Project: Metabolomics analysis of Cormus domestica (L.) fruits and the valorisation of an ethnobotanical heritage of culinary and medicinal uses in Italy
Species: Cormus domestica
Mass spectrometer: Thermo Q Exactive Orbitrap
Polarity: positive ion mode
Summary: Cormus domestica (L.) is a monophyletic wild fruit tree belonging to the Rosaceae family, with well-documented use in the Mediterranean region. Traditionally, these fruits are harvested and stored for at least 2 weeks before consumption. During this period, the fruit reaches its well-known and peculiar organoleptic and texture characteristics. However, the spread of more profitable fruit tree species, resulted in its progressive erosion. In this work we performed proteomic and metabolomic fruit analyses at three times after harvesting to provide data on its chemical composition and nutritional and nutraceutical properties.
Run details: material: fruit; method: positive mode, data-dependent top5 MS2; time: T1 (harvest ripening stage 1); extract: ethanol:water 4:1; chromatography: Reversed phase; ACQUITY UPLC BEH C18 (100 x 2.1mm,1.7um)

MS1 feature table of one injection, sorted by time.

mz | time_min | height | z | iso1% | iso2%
111.0803 | 4.88 | 2.7e6 | - | - | -
279.1202 | 4.88 | 2.7e6 | - | - | -
274.2011 | 4.88 | 2.4e6 | - | - | -
297.1308 | 4.88 | 2.0e6 | 1 | 14 | -
244.1542 | 4.88 | 2.0e6 | - | - | -
246.1699 | 4.88 | 1.8e6 | - | - | -
409.1103 | 4.88 | 1.4e6 | - | - | -
163.0388 | 4.88 | 1.4e6 | - | - | -
230.1749 | 4.88 | 1.2e6 | - | - | -
229.1434 | 4.88 | 1.1e6 | - | - | -
167.0704 | 4.88 | 1.0e6 | - | - | -
147.1167 | 4.88 | 8.4e5 | - | - | -
193.1223 | 4.88 | 7.2e5 | - | - | -
199.0965 | 4.88 | 6.4e5 | - | - | -
255.0837 | 4.88 | 5.5e5 | - | - | -
223.0939 | 4.89 | 3.7e6 | 1 | 11 | -
305.0655 | 4.89 | 1.3e6 | - | - | -
229.0858 | 4.89 | 1.0e6 | - | - | -
201.1122 | 4.89 | 5.8e5 | - | - | -
239.0888 | 4.91 | 2.7e6 | 1 | 12 | -
116.1069 | 4.91 | 1.0e6 | - | - | -
217.1065 | 4.91 | 8.2e5 | - | - | -
411.1987 | 4.91 | 6.9e5 | - | - | -
227.1639 | 4.91 | 5.3e5 | - | - | -
253.1409 | 4.92 | 3.0e6 | - | - | -
211.0936 | 4.92 | 2.5e6 | - | - | -
253.1044 | 4.92 | 2.3e6 | 1 | 11 | -
162.9914 | 4.92 | 1.3e6 | - | - | -
283.1517 | 4.92 | 7.5e5 | - | - | -
273.1307 | 4.92 | 7.3e5 | - | - | -
134.9963 | 4.93 | 4.8e6 | - | - | -
437.2356 | 4.93 | 4.7e6 | - | - | -
432.2802 | 4.93 | 2.4e6 | - | - | -
246.1335 | 4.93 | 2.2e6 | - | - | -
229.1070 | 4.93 | 1.8e6 | - | - | -
213.1118 | 4.93 | 1.4e6 | - | - | -
235.0939 | 4.93 | 1.3e6 | - | - | -
263.1253 | 4.93 | 6.7e5 | - | - | -
311.1941 | 4.95 | 1.9e6 | - | - | -
491.2098 | 4.95 | 1.2e6 | - | - | -
451.2149 | 4.95 | 1.1e6 | - | - | -
465.1941 | 4.95 | 1.0e6 | - | - | -
114.0913 | 4.96 | 4.4e6 | - | - | -
173.9847 | 4.96 | 2.8e6 | - | - | -
227.0887 | 4.96 | 1.9e6 | - | - | -
279.1703 | 4.96 | 1.2e6 | - | - | -
139.9528 | 4.96 | 5.8e5 | - | - | -
251.1253 | 4.97 | 5.6e6 | - | - | -
353.1570 | 4.97 | 1.3e6 | - | - | -
170.1174 | 4.99 | 4.6e6 | - | - | -
294.1911 | 4.99 | 3.1e6 | - | - | -
188.1280 | 4.99 | 2.6e6 | - | - | -
277.1046 | 4.99 | 2.2e6 | 1 | 14 | -
255.1210 | 4.99 | 2.1e6 | - | - | -
211.1329 | 4.99 | 1.8e6 | - | - | -
287.0891 | 4.99 | 1.2e6 | - | - | -
291.1200 | 4.99 | 1.1e6 | - | - | -
181.1222 | 4.99 | 1.0e6 | - | - | -
266.1597 | 4.99 | 9.3e5 | - | - | -
142.1226 | 4.99 | 9.0e5 | - | - | -
165.0911 | 4.99 | 8.5e5 | - | - | -
202.1436 | 4.99 | 6.8e5 | - | - | -
400.2176 | 5.00 | 4.8e6 | - | - | -
149.0596 | 5.00 | 1.1e6 | - | - | -
375.1987 | 5.00 | 1.0e6 | - | - | -
593.2203 | 5.00 | 9.9e5 | - | - | -
221.1144 | 5.00 | 9.5e5 | - | - | -
467.1431 | 5.00 | 8.6e5 | - | - | -
274.1648 | 5.02 | 3.3e6 | 1 | 14 | -
245.0920 | 5.02 | 3.0e6 | - | - | -
302.1961 | 5.02 | 2.0e6 | 1 | 16 | -
209.0781 | 5.02 | 2.0e6 | - | - | -
127.0752 | 5.02 | 2.0e6 | - | - | -
273.0868 | 5.02 | 1.9e6 | - | - | -
115.0389 | 5.02 | 1.8e6 | - | - | -
257.1382 | 5.02 | 1.3e6 | - | - | -
187.0965 | 5.02 | 1.2e6 | - | - | -
188.0704 | 5.02 | 7.6e5 | - | - | -
376.0350 | 5.02 | 6.0e5 | - | - | -
130.0649 | 5.03 | 1.7e6 | - | - | -
375.0498 | 5.03 | 1.4e6 | - | - | -
207.1379 | 5.03 | 1.0e6 | - | - | -
329.0533 | 5.03 | 1.0e6 | - | - | -
288.1805 | 5.03 | 7.7e5 | - | - | -
257.1721 | 5.03 | 7.0e5 | - | - | -
399.0164 | 5.03 | 5.6e5 | - | - | -
313.1621 | 5.04 | 6.7e6 | 1 | 16 | -
111.1167 | 5.04 | 1.9e6 | - | - | -
195.0653 | 5.04 | 1.0e6 | - | - | -
123.0439 | 5.04 | 8.0e5 | - | - | -
273.0757 | 5.04 | 7.3e5 | - | - | -
457.1103 | 5.04 | 7.2e5 | - | - | -
177.0546 | 5.04 | 5.2e5 | - | - | -
285.1308 | 5.06 | 6.2e6 | 1 | 13 | -
307.1152 | 5.06 | 5.2e6 | 1 | 16 | -
563.2098 | 5.06 | 3.9e6 | 1 | 30 | -
371.1675 | 5.06 | 2.8e6 | - | - | -
187.1328 | 5.06 | 9.0e5 | - | - | -
331.1538 | 5.06 | 8.9e5 | - | - | -
267.1678 | 5.06 | 8.4e5 | - | - | -
